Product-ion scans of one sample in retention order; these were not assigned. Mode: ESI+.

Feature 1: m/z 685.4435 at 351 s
685.4421(100);683.7383(1);683.4467(1);682.5670(1);682.3679(1);613.4471(1);606.4789(1);597.3457(1);482.2564(1);460.4333(1);404.2128(1);383.1559(1);381.2243(1);377.2644(1);325.1901(1);300.1497(1);281.1773(1);278.1542(1)

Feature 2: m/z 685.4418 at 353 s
685.4426(100);683.5855(1);682.5712(1);681.4233(1);641.9645(1);640.9583(1);637.6058(1);623.5198(1);604.5026(1);575.3356(1);566.3499(1);440.1981(1);370.1174(1);359.1747(1);339.0600(1);275.2023(1);260.1546(1);244.0739(1)

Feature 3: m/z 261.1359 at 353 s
261.1364(100);149.2183(3)

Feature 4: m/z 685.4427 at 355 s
685.4426(100);682.5663(2);663.3243(1);640.9260(1);429.0942(2);371.1494(2);360.2022(1);359.0472(1);355.0806(3);300.0646(2);299.0655(2);297.0827(1);283.0460(1);282.0678(1);269.1241(1);266.9991(2);253.0074(1);210.0382(1)

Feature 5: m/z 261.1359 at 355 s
261.1323(100);230.1956(19);72.9037(20);51.0257(5)

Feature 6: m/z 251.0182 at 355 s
251.0181(100);249.1485(2);238.9955(5);237.9910(53);236.9987(9);235.9938(74);218.0528(3);217.0494(5);216.7798(3);216.0510(13);215.0470(3);201.0242(8);181.0822(4);178.1146(2);176.0196(3);174.0168(3)

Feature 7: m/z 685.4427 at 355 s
685.4437(100);683.5809(1);683.4423(4);682.5850(3);682.4458(2);681.5759(3);665.4531(1);635.4990(2);623.6313(2);599.4040(1);568.4604(1);359.1721(2);355.0686(2);297.0874(1);285.0277(1);236.9466(1);225.0505(2);150.1307(1)

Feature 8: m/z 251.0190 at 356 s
251.0200(59);239.9685(4);239.0017(3);237.9906(34);236.9940(7);236.1427(4);235.9932(100);235.1446(4);223.9999(2);218.0450(5);217.0409(3);216.0495(16);215.0433(10);201.0241(7);166.0624(4);161.0131(4)

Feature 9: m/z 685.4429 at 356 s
685.4410(100);683.5469(5);682.5787(4);681.5631(3);671.4594(1);640.9583(1);611.3867(1);605.5374(1);565.4703(1);551.0269(1);510.2711(1);434.9843(1);388.8417(1);358.2088(1);356.0886(1);355.0735(2);342.2365(1);253.2508(1)

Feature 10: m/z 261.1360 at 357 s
261.4977(7);261.1346(100);260.1546(23)

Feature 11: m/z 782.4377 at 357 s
782.4377(100);779.5500(7);778.5539(4);767.7110(4);745.4263(3);740.4584(5);739.4474(9);738.4437(14);730.8442(4);699.5806(3);575.0146(3);425.2147(5);382.2204(6);381.2288(7);380.2015(4);379.2244(7);358.2114(7);353.2435(3)

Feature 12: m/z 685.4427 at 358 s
685.4425(100);683.8050(2);683.5512(3);683.4285(6);682.5743(18);682.4459(7);681.5698(5);671.2942(3);651.4423(2);623.4880(5);553.3937(5);457.8381(6);441.3356(3);372.0945(7);360.1780(2);355.0549(3);326.3521(5);281.0597(5)

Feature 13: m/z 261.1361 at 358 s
261.5445(3);261.1368(100);261.0396(6)

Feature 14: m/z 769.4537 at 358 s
769.4546(100);752.4461(4);751.4430(9);646.3528(5);645.3672(4);606.3428(7);605.3366(9);547.2828(7);411.2219(6);359.2223(8);358.2184(32);343.2022(5);342.2280(9);330.2183(5);328.1719(4);288.1787(7);252.1393(6);235.1315(5)

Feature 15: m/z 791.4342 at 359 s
791.4381(100);767.4284(11);764.4202(19);742.4355(8);409.2007(9);408.2143(10);407.2063(27);406.2145(8);386.1940(8);382.2263(9);381.2101(38);366.1840(22);358.2183(25);354.2026(8);316.2108(8);292.1856(14);272.1380(8);234.1391(8)

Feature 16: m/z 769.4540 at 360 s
769.4550(100);767.6333(10);752.4415(11);656.5121(10);606.3239(9);498.9020(8);412.2281(9);358.2216(39);343.1997(8);342.2266(12);330.2171(19);316.1696(8);315.1984(9);274.1680(10);259.1353(9);252.1527(13);249.1527(8);235.1250(14)

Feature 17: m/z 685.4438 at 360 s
685.4442(100);683.5300(3);683.4302(4);682.5733(3);681.5630(1);621.4205(1);616.5992(1);612.4432(1);607.4683(1);603.4216(1);578.9650(2);553.3787(1);497.2517(1);440.1981(2);427.2679(2);414.2061(2);375.1949(2);216.1327(1)

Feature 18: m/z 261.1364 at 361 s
261.1382(100);259.1172(13);231.0959(9)

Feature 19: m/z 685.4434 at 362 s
685.4412(100);683.5341(2);682.8385(1);682.5629(2);671.2942(1);669.5776(1);666.0646(2);658.4409(1);605.4276(1);600.5438(1);597.7353(2);509.2780(1);358.2329(1);357.0636(1);333.2515(1);318.2045(1);281.0597(1);276.1336(2)

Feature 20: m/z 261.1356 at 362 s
261.2250(3);261.1349(100);260.9932(5);260.9532(7)

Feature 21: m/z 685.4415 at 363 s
685.4420(100);683.4561(4);682.5351(1);681.7562(1);681.5232(1);664.6383(1);637.1874(1);605.5239(1);599.4821(2);598.7955(2);559.4384(1);514.0219(1);349.2890(1);326.1794(1);301.2108(2);278.2030(1);229.0751(1);155.0755(2)

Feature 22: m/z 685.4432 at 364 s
685.4430(100);683.5615(1);683.3478(2);682.7371(1);682.5887(1);682.4388(1);681.9726(1);681.5464(2);634.3832(2);514.2531(1);400.2624(1);394.2022(1);393.1651(1);379.3101(2);368.2068(1);348.8960(1);321.2706(2);316.0704(1)

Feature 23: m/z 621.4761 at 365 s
621.4784(100);619.9066(1);619.4609(1);580.2849(1);564.4413(1);563.4605(2);562.4489(6);562.0044(1);561.4520(18);502.4260(1);501.4185(2);477.9854(2);401.4147(2);393.9745(1);334.1481(1);327.2163(1);312.1840(1);311.2987(1)

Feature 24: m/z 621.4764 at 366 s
621.4774(100);618.3223(1);618.1473(1);588.6375(1);582.2059(1);563.4662(1);562.4545(6);561.4515(15);549.8156(1);548.9639(1);540.6912(1);502.4384(1);501.4384(1);402.4294(1);401.4185(1);312.1822(1);309.3185(1);288.1679(1)

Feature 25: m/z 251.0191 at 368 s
251.0167(100);239.9882(4);238.9919(4);237.9924(64);236.9947(14);236.1525(2);235.9940(99);220.9195(2);218.0521(9);216.0504(15);215.0344(4);213.0234(3);203.0305(5);201.0271(21);200.9559(3);200.0262(6);181.0788(8);166.0669(5)

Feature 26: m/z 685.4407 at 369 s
685.4427(100);683.5930(1);683.4676(1);682.5327(1);681.8569(1);676.5234(2);671.9219(2);659.3571(1);647.3669(7);646.0357(2);626.4361(1);585.7181(2);559.4487(2);469.2979(1);429.2863(1);388.3265(1);261.1323(1);255.1716(1)

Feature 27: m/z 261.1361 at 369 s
261.1349(100);259.9901(4)

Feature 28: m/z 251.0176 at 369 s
251.0170(95);249.1666(2);239.0017(3);237.9941(18);236.9977(9);236.1402(3);235.9927(100);234.9980(2);218.0248(4);217.0427(3);216.0490(14);215.0346(6);201.0282(3);184.9766(3);146.9997(2)

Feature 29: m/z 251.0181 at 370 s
251.0181(100);238.9895(10);237.9910(49);236.9906(13);235.9939(83);219.0475(4);218.0423(5);217.0280(3);216.0492(31);215.0459(13);213.0327(3);208.9956(3);203.0305(3);201.0734(5);181.9806(4);179.0772(3);178.1657(5);139.0571(4)

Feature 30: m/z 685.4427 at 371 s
685.4438(100);683.5396(2);682.6386(1);662.9796(1);647.3728(4);625.3517(1);614.0375(2);596.3334(1);578.4590(1);569.3727(1);522.3655(1);513.2551(1);496.2856(1);416.3885(1);397.1821(1);369.1492(1);282.0544(1);252.1463(1)

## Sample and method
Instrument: microQTOF
Material: Ambiguine D isonitrile
Method: microQTOF
Run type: standard
Dataset: Freshwater Cyanobacteria Standards University of Hawaii at Manoa
Tags: Freshwater Cultured Cyanobacteria
MassIVE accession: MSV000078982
